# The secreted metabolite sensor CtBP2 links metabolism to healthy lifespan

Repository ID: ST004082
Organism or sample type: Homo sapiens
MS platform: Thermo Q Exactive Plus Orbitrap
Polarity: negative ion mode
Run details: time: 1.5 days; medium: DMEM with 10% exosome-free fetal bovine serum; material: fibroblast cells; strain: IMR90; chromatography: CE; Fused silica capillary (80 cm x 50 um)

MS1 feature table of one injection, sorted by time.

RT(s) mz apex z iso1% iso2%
274 512.822 2.1e4 - - -
274 75.562 1.9e4 - - -
274 334.879 1.8e4 - - -
274 236.903 1.5e4 - - -
274 380.167 8.2e3 - - -
274 176.936 3.0e4 - - -
275 352.890 7.2e3 - - -
276 108.996 3.4e4 - - -
276 176.936 2.6e4 - - -
276 682.040 1.2e4 - - -
276 394.183 1.1e4 - - -
276 492.160 5.4e3 - - -
277 134.047 6.5e4 1 6 -
277 356.103 4.4e4 1 13 5
277 394.059 2.6e4 1 11 -
277 593.083 2.3e4 1 15 -
277 397.129 1.9e4 - - -
277 691.060 1.4e4 1 14 -
277 296.082 1.3e4 - - -
277 789.037 1.0e4 1 14 -
277 495.106 6.7e3 - - -
277 887.015 5.8e3 - - -
277 556.235 1.7e4 - - -
277 654.212 6.0e3 - - -
278 258.182 1.5e4 1 14 -
278 244.166 7.4e3 - - -
278 98.974 6.5e3 - - -
278 176.936 3.0e4 - - -
278 216.135 5.0e3 - - -
278 202.119 4.9e3 - - -
279 286.188 1.3e4 1 14 -
279 272.173 5.2e3 - - -
279 232.130 5.2e3 - - -
282 255.233 2.2e4 - - -
283 292.923 1.2e5 - - -
283 155.002 1.2e4 - - -
283 221.024 7.1e3 - - -
283 76.970 1.7e4 - - -
284 174.947 3.5e4 - - -
284 75.562 1.8e4 - - -
284 283.264 1.6e4 1 22 -
284 256.236 5.1e3 - - -
285 96.968 6.1e3 - - -
286 243.097 2.8e5 1 10 -
286 181.075 1.7e5 - - -
286 181.047 8.9e4 - - -
286 312.141 5.7e4 - - -
286 181.078 4.7e4 - - -
286 181.042 3.1e4 - - -
286 89.024 2.9e4 - - -
286 113.024 2.9e4 - - -
286 620.253 2.6e4 1 53 -
286 85.029 2.5e4 - - -
286 181.059 2.3e4 - - -
286 163.060 2.3e4 - - -
286 498.195 2.3e4 - - -
286 383.156 1.9e4 - - -
286 680.274 1.3e4 - - -
287 181.066 8.7e4 - - -
287 181.060 2.1e4 - - -
287 763.392 1.5e4 - - -
287 763.407 1.4e4 - - -
287 96.986 7.8e3 - - -
287 438.174 1.4e4 - - -
288 478.213 1.8e4 - - -
288 545.230 3.2e4 - - -
289 145.014 3.2e5 - - -
289 117.019 3.2e5 - - -
289 113.024 3.0e5 - - -
289 195.051 3.0e5 - - -
289 341.109 3.0e5 1 8 -
289 357.104 2.8e5 1 10 -
289 130.999 2.8e5 - - -
289 149.009 2.7e5 - - -
289 271.103 2.6e5 1 14 -
289 161.009 2.6e5 - - -
289 345.140 2.6e5 - - -
289 287.098 2.6e5 - - -
289 147.030 2.6e5 - - -
289 115.004 2.5e5 - - -
289 239.077 2.4e5 - - -
289 339.093 2.1e5 - - -
289 223.082 1.8e5 - - -
289 299.098 1.8e5 - - -
289 71.014 1.7e5 - - -
289 89.024 1.7e5 - - -
289 301.077 1.7e5 - - -
289 355.088 1.6e5 - - -
289 88.004 1.6e5 - - -
289 72.993 1.6e5 - - -
289 283.067 1.5e5 - - -
289 127.004 1.5e5 - - -
289 325.114 1.5e5 - - -
289 375.114 1.5e5 - - -
289 221.066 1.5e5 - - -
289 284.098 1.5e5 - - -
289 189.004 1.4e5 - - -
289 315.093 1.4e5 - - -
289 329.109 1.4e5 - - -
289 300.093 1.3e5 - - -
